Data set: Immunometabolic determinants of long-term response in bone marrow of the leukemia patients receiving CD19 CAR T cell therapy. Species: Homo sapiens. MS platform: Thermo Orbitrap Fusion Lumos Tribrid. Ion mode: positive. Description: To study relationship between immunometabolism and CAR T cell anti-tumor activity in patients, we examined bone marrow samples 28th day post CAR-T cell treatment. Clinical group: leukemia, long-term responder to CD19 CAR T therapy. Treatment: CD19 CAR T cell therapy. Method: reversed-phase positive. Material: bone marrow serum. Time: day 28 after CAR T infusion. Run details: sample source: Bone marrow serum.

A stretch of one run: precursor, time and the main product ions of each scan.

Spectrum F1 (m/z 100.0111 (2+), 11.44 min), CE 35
42.0337  23; 43.0177  36; 44.0493  8; 55.0540  40; 59.0602  100; 60.0442  18; 72.0805  16

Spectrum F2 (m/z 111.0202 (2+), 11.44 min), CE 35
42.0337  37; 43.0177  4; 58.9324  5; 75.9351  16; 88.5029  90; 91.0054  4; 93.9456  4; 97.5081  39; 100.0108  100; 116.9615  93; 134.9721  44; 157.9880  26

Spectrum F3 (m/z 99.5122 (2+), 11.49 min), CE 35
42.0337  12; 43.0177  26; 44.0493  27; 53.0384  4; 55.0540  100; 56.0492  10; 57.0571  6; 58.0648  13; 70.0648  12; 72.0805  55; 82.0648  6; 83.0852  11; 178.2891  5

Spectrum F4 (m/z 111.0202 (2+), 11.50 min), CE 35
42.0337  38; 43.0177  4; 58.9324  5; 70.0649  4; 75.9352  16; 88.5030  94; 91.0055  5; 97.5082  37; 100.0109  100; 116.9617  89; 134.9723  43; 157.9883  27

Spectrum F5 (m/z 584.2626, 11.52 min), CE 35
211.0861  4; 227.1177  8; 271.1073  4; 286.1309  37; 299.1389  100; 584.2620  8

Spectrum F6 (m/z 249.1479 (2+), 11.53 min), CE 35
67.0540  56; 81.0696  82; 93.0696  29; 95.0852  100; 107.0853  36; 109.1009  76; 111.0437  35; 119.0852  38; 121.1009  42; 123.0800  47; 124.0865  27; 125.0900  43; 133.1008  44; 145.1008  30; 178.2857  91; 189.1269  37; 231.1378  29; 249.1478  71

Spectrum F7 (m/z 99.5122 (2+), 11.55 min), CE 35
42.0337  7; 43.0177  17; 44.0493  20; 55.0540  100; 57.0571  6; 58.0649  10; 70.0648  10; 72.0805  46; 83.0852  11

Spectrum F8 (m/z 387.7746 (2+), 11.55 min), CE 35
74.0962  40; 81.0696  45; 95.0852  97; 97.0645  99; 99.0438  42; 109.1009  99; 113.0593  53; 115.0749  45; 121.1009  59; 123.0801  100; 123.1164  44; 149.5999  44; 149.6098  69; 149.6201  56; 169.0855  80; 242.0192  54; 254.6441  43; 325.2009  51

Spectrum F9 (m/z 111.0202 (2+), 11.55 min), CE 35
42.0337  43; 43.0177  6; 58.9324  6; 75.9352  16; 79.4976  4; 88.5030  91; 91.0056  4; 93.9457  5; 97.5082  46; 100.0109  100; 116.9617  95; 134.9723  54; 157.9883  30

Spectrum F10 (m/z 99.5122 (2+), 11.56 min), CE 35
42.0337  25; 43.0177  37; 44.0129  4; 44.0493  9; 55.0540  37; 58.0649  5; 59.0601  100; 60.0441  25; 72.0805  17; 101.0706  6; 178.2883  4

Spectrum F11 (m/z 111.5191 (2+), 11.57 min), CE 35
42.0337  37; 58.9324  5; 75.9352  19; 88.5030  96; 93.9458  5; 97.5083  37; 100.0110  100; 100.5127  5; 111.5190  46; 116.9618  90; 134.9723  45; 157.9884  28

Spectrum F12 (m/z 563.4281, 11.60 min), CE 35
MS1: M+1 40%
247.1665  4; 283.1877  8; 339.2498  100; 563.4266  27

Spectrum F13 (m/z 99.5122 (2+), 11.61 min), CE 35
42.0336  10; 43.0177  27; 44.0493  24; 55.0540  100; 56.0492  11; 57.0570  8; 58.0524  8; 58.0649  12; 70.0648  9; 72.0679  9; 72.0805  55; 82.0648  7; 83.0853  14

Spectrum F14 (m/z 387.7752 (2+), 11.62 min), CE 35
95.0852  76; 97.0645  85; 99.0438  41; 109.0644  52; 109.1008  78; 111.0800  45; 113.0593  61; 115.0750  57; 121.1009  51; 123.0801  82; 123.1163  44; 149.6001  61; 149.6101  100; 149.6205  93; 149.6302  54; 169.0855  73; 325.2004  58; 371.2056  44

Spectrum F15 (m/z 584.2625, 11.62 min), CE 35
211.0862  4; 227.1176  9; 271.1072  5; 286.1309  42; 299.1388  100; 584.2626  13

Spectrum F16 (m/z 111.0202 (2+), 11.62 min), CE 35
42.0337  27; 58.9324  4; 75.9351  17; 88.5029  100; 93.9456  4; 97.5082  26; 100.0109  50; 116.9616  77; 134.9721  16; 157.9880  8; 178.2874  4

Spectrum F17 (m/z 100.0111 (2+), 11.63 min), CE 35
42.0336  26; 43.0177  38; 44.0493  10; 55.0540  46; 58.0649  5; 59.0601  100; 60.0441  33; 70.0648  4; 72.0805  22; 83.0852  4; 178.2913  10

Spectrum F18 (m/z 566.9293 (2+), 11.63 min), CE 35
95.0853  27; 97.1010  16; 109.1010  17; 267.2679  23; 341.3045  100; 342.1961  17; 342.3079  15; 360.2065  24; 387.2749  42; 387.7748  71; 388.2745  35; 416.2330  28; 433.2454  17; 434.2435  47; 490.2698  14; 502.3059  18; 508.2801  21; 774.5403  15

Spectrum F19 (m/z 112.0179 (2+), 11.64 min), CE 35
42.0337  36; 58.9324  6; 75.9351  20; 79.4975  4; 88.5029  93; 89.0046  5; 91.0055  4; 93.9457  5; 97.5082  38; 100.0109  100; 100.5126  7; 116.9617  88; 134.9723  45; 157.9883  25

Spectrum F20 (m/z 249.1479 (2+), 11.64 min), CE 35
67.0540  51; 81.0696  62; 83.0852  17; 93.0695  15; 95.0852  100; 109.1008  49; 121.0882  18; 121.1007  17; 123.1165  20; 149.0958  22; 162.1274  26; 176.1064  15; 177.0907  35; 190.9979  18; 204.1378  64; 226.0423  17; 232.1328  21; 249.1476  15

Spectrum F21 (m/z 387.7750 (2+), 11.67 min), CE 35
74.0962  29; 81.0696  26; 95.0853  38; 97.0645  58; 109.1009  34; 113.0595  26; 121.1007  29; 123.0800  35; 169.0855  59; 178.2831  73; 178.2930  100; 222.1328  25; 272.4260  26; 325.2003  25; 359.1473  25; 434.2449  22; 473.1326  23; 522.1168  22

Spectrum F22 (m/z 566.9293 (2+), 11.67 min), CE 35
95.0852  56; 109.1009  31; 119.0852  45; 133.1009  31; 145.1008  45; 178.2916  43; 267.2681  25; 338.2601  47; 341.3048  100; 342.3081  45; 360.2071  27; 387.7755  32; 388.2756  71; 388.7761  43; 416.2333  27; 434.2439  42; 435.2451  41; 476.3649  64

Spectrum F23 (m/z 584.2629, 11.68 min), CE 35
211.0860  9; 227.1176  6; 271.1070  7; 286.1309  39; 299.1388  100; 584.2631  10

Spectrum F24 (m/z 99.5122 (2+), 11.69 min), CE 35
42.0336  5; 43.0177  18; 44.0493  23; 55.0540  100; 56.0493  5; 57.0570  8; 58.0286  4; 58.0649  9; 70.0649  9; 72.0805  49; 83.0853  11; 178.2896  4

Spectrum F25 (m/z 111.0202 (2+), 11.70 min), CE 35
42.0337  34; 43.0177  6; 75.9352  12; 79.4975  4; 88.5030  93; 91.0055  5; 97.5083  41; 100.0110  100; 116.9617  75; 134.9723  41; 157.9884  23

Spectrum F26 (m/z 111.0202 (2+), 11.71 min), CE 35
42.0337  27; 75.9351  15; 88.5029  100; 89.0045  5; 97.5082  23; 100.0108  53; 116.9616  72; 134.9721  16; 157.9881  7

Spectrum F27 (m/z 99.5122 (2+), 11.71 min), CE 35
42.0337  24; 43.0177  33; 44.0493  8; 55.0540  36; 58.0650  5; 59.0602  100; 60.0442  27; 72.0805  17; 101.0706  5; 178.2924  5

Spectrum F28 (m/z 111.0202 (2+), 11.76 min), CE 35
42.0337  36; 43.0177  7; 75.9351  15; 88.5030  89; 93.9457  5; 97.5082  41; 100.0109  100; 116.9617  77; 134.9723  39; 157.9883  23

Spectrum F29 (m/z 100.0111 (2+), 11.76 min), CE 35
42.0337  6; 43.0177  15; 44.0493  23; 55.0540  100; 57.0570  6; 58.0649  8; 70.0648  10; 72.0805  50; 83.0852  8; 178.2859  9; 178.2943  6

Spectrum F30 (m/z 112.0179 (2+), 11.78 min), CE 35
42.0337  26; 58.9324  4; 75.9351  15; 88.5029  100; 97.5081  20; 100.0108  45; 116.9616  66; 134.9721  15; 157.9880  7

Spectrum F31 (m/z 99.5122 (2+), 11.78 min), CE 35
42.0337  21; 43.0177  32; 44.0493  9; 55.0540  39; 58.0649  5; 59.0601  100; 60.0441  19; 72.0805  19; 101.0706  6; 178.2880  8

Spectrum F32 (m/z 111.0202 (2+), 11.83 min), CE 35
42.0337  39; 43.0177  8; 58.9324  5; 70.0649  5; 75.9351  18; 88.5029  98; 97.5082  43; 100.0109  100; 116.9617  84; 134.9722  43; 157.9883  25

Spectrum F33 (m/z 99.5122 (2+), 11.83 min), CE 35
42.0337  8; 43.0177  12; 44.0493  24; 55.0540  100; 56.0492  8; 57.0570  6; 58.0649  13; 70.0648  8; 71.0727  4; 72.0805  45; 83.0852  9; 178.2905  5

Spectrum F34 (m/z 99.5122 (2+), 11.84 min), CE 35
42.0336  23; 43.0177  32; 44.0493  10; 55.0540  39; 58.0648  5; 59.0601  100; 60.0441  23; 72.0804  17; 101.0705  5; 178.2885  7

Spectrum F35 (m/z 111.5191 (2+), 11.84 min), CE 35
42.0338  24; 43.0178  5; 75.9353  14; 88.5031  100; 97.5084  22; 100.0111  52; 111.5191  10; 116.9618  71; 134.9724  14; 157.9885  6

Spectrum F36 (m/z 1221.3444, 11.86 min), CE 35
91.0571  17; 149.0446  25; 225.0427  27; 281.0505  26; 285.0091  76; 286.0095  18; 299.0614  64; 300.0620  18; 355.0691  100; 356.0697  37; 357.0671  30; 359.0276  54; 371.1003  55; 372.1008  18; 429.0878  46; 430.0885  22; 431.0860  19; 445.1189  21

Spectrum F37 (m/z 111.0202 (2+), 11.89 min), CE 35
42.0337  33; 43.0177  10; 58.9324  4; 70.0648  6; 75.9350  15; 88.5028  96; 91.0054  4; 93.9456  5; 97.5081  40; 100.0108  100; 116.9615  72; 134.9720  37; 157.9880  22

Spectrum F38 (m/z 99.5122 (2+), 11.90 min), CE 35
42.0336  10; 43.0177  17; 44.0493  22; 55.0540  100; 56.0492  6; 57.0571  7; 58.0285  4; 58.0649  13; 70.0648  11; 72.0805  53; 82.0648  4; 83.0852  11

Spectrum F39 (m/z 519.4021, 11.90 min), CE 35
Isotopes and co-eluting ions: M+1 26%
95.0852  5; 97.0645  5; 104.1066  4; 109.1008  4; 123.0801  7; 149.0957  4; 184.0730  5; 239.1617  100; 303.2296  15; 519.4018  15

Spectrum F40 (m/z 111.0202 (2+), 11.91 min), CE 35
42.0337  23; 75.9351  12; 88.5028  100; 89.0045  5; 97.5081  24; 100.0108  43; 116.9615  56; 134.9720  13; 157.9879  5

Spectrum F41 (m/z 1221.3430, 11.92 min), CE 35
149.0448  24; 225.0429  33; 281.0508  17; 285.0095  76; 286.0100  17; 299.0617  71; 300.0623  20; 355.0696  100; 356.0703  36; 357.0673  24; 359.0281  55; 360.0284  17; 371.1007  48; 372.1017  19; 429.0882  42; 430.0892  23; 431.0868  18; 445.1196  20

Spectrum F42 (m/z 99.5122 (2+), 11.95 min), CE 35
41.0258  7; 42.0337  36; 43.0177  36; 44.0210  5; 44.0493  31; 55.0540  100; 56.0492  24; 57.0445  6; 57.0571  8; 58.0286  5; 58.0522  13; 58.0649  20; 59.0602  5; 70.0648  10; 72.0805  50; 82.0649  16; 83.0852  8; 178.2857  13

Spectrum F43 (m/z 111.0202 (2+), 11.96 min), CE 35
42.0337  23; 43.0177  11; 70.0649  5; 75.9351  12; 88.5029  100; 97.5081  18; 100.0109  42; 116.9616  59; 134.9721  12; 157.9881  5

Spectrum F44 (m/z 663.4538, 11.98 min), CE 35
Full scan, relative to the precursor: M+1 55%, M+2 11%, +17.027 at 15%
89.0592  9; 103.0749  5; 133.0852  4; 251.0462  5; 327.0772  57; 383.1396  68; 439.2023  77; 495.2650  100; 551.3278  29; 607.3903  33; 663.4526  19

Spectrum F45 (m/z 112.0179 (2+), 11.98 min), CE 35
42.0337  21; 75.9351  12; 88.5029  100; 89.0046  5; 97.5081  16; 100.0109  40; 116.9616  58; 134.9721  11; 157.9881  4; 178.2907  6

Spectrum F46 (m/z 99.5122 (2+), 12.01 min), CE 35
41.0385  4; 42.0337  12; 43.0177  17; 44.0493  24; 55.0540  100; 56.0492  9; 57.0571  6; 58.0649  13; 70.0649  9; 72.0805  49; 82.0649  4; 83.0852  11; 178.2902  13

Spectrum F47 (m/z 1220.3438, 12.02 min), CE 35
91.0573  9; 149.0448  16; 167.0554  10; 223.0638  8; 225.0431  22; 239.0951  9; 268.9782  12; 281.0510  18; 283.0304  8; 285.0098  57; 299.0619  57; 341.0176  12; 355.0698  100; 359.0283  52; 371.1010  54; 429.0884  51; 445.1199  22; 503.1071  12

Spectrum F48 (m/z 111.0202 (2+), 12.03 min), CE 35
42.0337  32; 43.0177  12; 55.0540  5; 70.0649  9; 75.9351  12; 88.5029  100; 93.9456  5; 97.5082  37; 100.0109  95; 116.9616  59; 134.9721  32; 157.9880  16

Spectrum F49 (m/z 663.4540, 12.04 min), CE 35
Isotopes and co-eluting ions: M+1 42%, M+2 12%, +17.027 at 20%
89.0594  4; 327.0776  51; 383.1400  68; 439.2025  75; 495.2650  100; 551.3276  33; 607.3902  31; 663.4525  20

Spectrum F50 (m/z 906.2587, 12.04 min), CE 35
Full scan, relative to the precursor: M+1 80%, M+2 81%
91.0571  28; 149.0445  34; 167.0550  23; 221.0841  27; 225.0426  33; 239.0947  40; 281.0504  16; 285.0091  30; 295.1034  10; 299.0616  58; 324.9856  6; 341.0172  13; 344.9758  11; 355.0693  92; 359.0279  54; 415.0356  7; 418.9948  8; 429.0880  100

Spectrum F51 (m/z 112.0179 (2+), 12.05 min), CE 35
42.0337  22; 70.0649  5; 75.9351  10; 88.5029  100; 89.0045  4; 97.5081  15; 100.0109  36; 116.9616  55; 134.9721  8

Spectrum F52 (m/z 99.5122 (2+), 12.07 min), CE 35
42.0337  6; 43.0177  15; 44.0210  4; 44.0493  25; 55.0540  100; 56.0492  8; 57.0571  6; 58.0649  12; 70.0648  9; 72.0805  50; 82.0648  7; 83.0852  10

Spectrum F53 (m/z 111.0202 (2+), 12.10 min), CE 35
42.0337  38; 43.0177  18; 55.0540  7; 58.9324  4; 70.0648  17; 75.9351  16; 88.5029  100; 93.0695  5; 93.9456  5; 97.5081  38; 100.0108  81; 116.9615  69; 134.9721  30; 157.9880  15

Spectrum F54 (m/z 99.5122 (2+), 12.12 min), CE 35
41.0384  4; 42.0337  8; 43.0177  18; 44.0493  23; 53.0383  4; 55.0540  100; 56.0492  8; 57.0571  7; 58.0649  11; 70.0649  8; 72.0805  46; 82.0648  4; 83.0852  9

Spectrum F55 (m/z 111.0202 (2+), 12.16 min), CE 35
42.0337  19; 43.0177  11; 75.9351  8; 88.5029  100; 97.5081  13; 100.0108  36; 116.9615  45; 134.9720  6

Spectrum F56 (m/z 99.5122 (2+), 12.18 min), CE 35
42.0336  16; 43.0176  19; 44.0493  28; 55.0540  100; 56.0492  14; 57.0570  7; 58.0523  8; 58.0648  14; 70.0648  10; 71.0727  5; 72.0679  9; 72.0805  50; 82.0648  11; 83.0852  10; 149.5941  6; 149.6038  10; 149.6138  13; 149.6242  9

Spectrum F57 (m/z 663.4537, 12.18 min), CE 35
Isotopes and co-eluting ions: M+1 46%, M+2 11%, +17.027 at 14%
251.0462  4; 327.0774  46; 383.1398  64; 439.2023  73; 495.2648  100; 551.3273  33; 607.3898  37; 663.4520  22

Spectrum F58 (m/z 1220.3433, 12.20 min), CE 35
91.0570  11; 149.0444  19; 167.0549  8; 223.0634  8; 225.0424  25; 268.9778  11; 281.0503  23; 283.0298  10; 285.0090  66; 299.0612  57; 341.0168  14; 344.9757  8; 355.0690  100; 359.0275  51; 371.1002  51; 429.0877  50; 445.1191  23; 503.1063  9

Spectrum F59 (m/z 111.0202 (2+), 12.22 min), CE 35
42.0337  25; 43.0177  12; 55.0540  5; 70.0648  17; 75.9351  9; 88.5029  100; 97.5081  16; 100.0108  41; 116.9616  51; 134.9721  8; 178.2873  7

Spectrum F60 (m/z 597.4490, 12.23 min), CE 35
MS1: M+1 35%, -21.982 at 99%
69.0698  8; 71.0852  6; 95.0851  13; 97.1009  5; 107.9795  5; 109.1010  9; 121.1012  5; 123.0802  5; 123.1167  5; 245.2251  6; 247.1306  4; 281.2473  7; 299.2581  5; 405.2684  5; 422.6815  4; 439.3596  5; 500.0110  5; 597.4475  100

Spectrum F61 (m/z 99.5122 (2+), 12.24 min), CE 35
41.0384  5; 42.0336  12; 43.0176  25; 44.0493  26; 55.0540  100; 56.0492  15; 57.0445  5; 57.0570  8; 58.0523  4; 58.0648  12; 70.0647  12; 72.0804  51; 82.0647  8; 83.0851  10; 149.5972  7; 149.6070  12; 149.6175  14; 149.6275  9

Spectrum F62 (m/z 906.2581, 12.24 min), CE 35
91.0572  21; 149.0446  29; 167.0552  18; 221.0842  24; 225.0429  30; 239.0947  40; 281.0504  11; 285.0093  26; 295.1028  11; 299.0616  49; 341.0175  12; 344.9759  7; 355.0694  91; 359.0278  51; 415.0366  7; 418.9951  9; 429.0880  100; 503.1068  8

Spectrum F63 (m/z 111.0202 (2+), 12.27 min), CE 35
42.0337  21; 43.0177  15; 55.0540  6; 70.0648  17; 75.9351  8; 79.4976  7; 88.5029  100; 97.5081  9; 100.0108  33; 116.9616  46; 134.9720  7

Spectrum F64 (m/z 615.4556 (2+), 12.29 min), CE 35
87.0437  16; 89.0593  95; 133.0854  100; 149.5936  12; 149.6028  28; 149.6127  43; 149.6231  30; 149.6330  19; 177.1118  36; 199.1246  15; 221.1380  26; 251.6638  14; 299.2570  15; 341.3407  14; 580.5003  16; 606.9402  47; 607.4414  39; 615.4565  100

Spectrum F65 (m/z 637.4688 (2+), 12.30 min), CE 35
87.0438  10; 89.0593  65; 117.0905  9; 133.0854  56; 177.1120  27; 178.2890  100; 207.6372  8; 221.1382  16; 251.6647  9; 265.1641  10; 337.0230  8; 341.3406  8; 385.3669  9; 502.8123  14; 581.2408  13; 628.9531  32; 629.4556  20; 637.4678  31

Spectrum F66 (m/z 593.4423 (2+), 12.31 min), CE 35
87.0437  12; 89.0593  100; 117.0905  13; 133.0854  93; 149.5989  19; 149.6089  31; 149.6192  32; 149.6293  19; 177.1117  47; 221.1380  27; 309.3259  12; 310.3098  24; 450.2727  15; 458.7871  19; 459.2869  11; 552.3294  12; 584.9272  61; 585.4286  43

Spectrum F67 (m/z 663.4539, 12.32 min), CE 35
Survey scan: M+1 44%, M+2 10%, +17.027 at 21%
327.0775  44; 383.1399  55; 439.2025  72; 495.2650  100; 551.3275  35; 607.3903  34; 663.4522  22

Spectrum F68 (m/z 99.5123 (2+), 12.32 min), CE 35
42.0337  16; 43.0177  21; 44.0493  21; 53.0384  5; 55.0540  100; 56.0492  11; 57.0570  6; 58.0523  13; 58.0649  14; 70.0649  10; 72.0805  45; 82.0648  7; 83.0852  10; 178.2857  13

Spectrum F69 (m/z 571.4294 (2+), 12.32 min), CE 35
85.1009  11; 87.0438  15; 89.0594  100; 97.1009  7; 117.0906  9; 133.0855  74; 149.5979  9; 149.6079  16; 149.6183  17; 149.6281  9; 177.1118  26; 221.1380  17; 341.3412  7; 428.2610  11; 436.7740  15; 562.9150  46; 563.4164  25; 571.4308  28

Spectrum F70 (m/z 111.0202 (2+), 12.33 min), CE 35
42.0337  19; 43.0177  17; 55.0540  7; 70.0648  11; 75.9351  7; 79.4976  12; 88.5029  100; 93.0695  5; 97.5081  8; 100.0108  31; 116.9615  50; 134.9720  6; 178.2877  4

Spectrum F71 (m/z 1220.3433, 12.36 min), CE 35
149.0446  16; 167.0551  13; 225.0428  22; 268.9778  13; 285.0092  67; 286.0095  16; 299.0615  70; 300.0619  19; 355.0692  100; 356.0699  41; 359.0276  56; 360.0283  21; 371.1002  55; 372.1009  21; 429.0877  54; 430.0883  27; 445.1193  22; 446.1199  12

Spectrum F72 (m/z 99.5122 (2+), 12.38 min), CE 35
42.0337  9; 43.0177  16; 44.0493  25; 55.0540  100; 56.0492  11; 57.0571  9; 58.0523  5; 58.0649  12; 70.0648  11; 71.0727  4; 72.0679  6; 72.0805  42; 82.0648  9; 83.0852  8

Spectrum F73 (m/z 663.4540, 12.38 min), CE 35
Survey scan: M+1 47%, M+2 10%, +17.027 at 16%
327.0775  47; 383.1397  63; 439.2022  70; 495.2646  100; 551.3271  30; 607.3895  30; 663.4517  18

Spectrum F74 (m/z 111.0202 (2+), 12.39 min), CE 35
42.0337  25; 43.0177  24; 55.0540  10; 70.0648  25; 75.9351  9; 79.4976  16; 88.5029  100; 91.0055  5; 93.0695  6; 93.9457  4; 97.5081  4; 100.0108  27; 116.9616  51; 134.9720  6
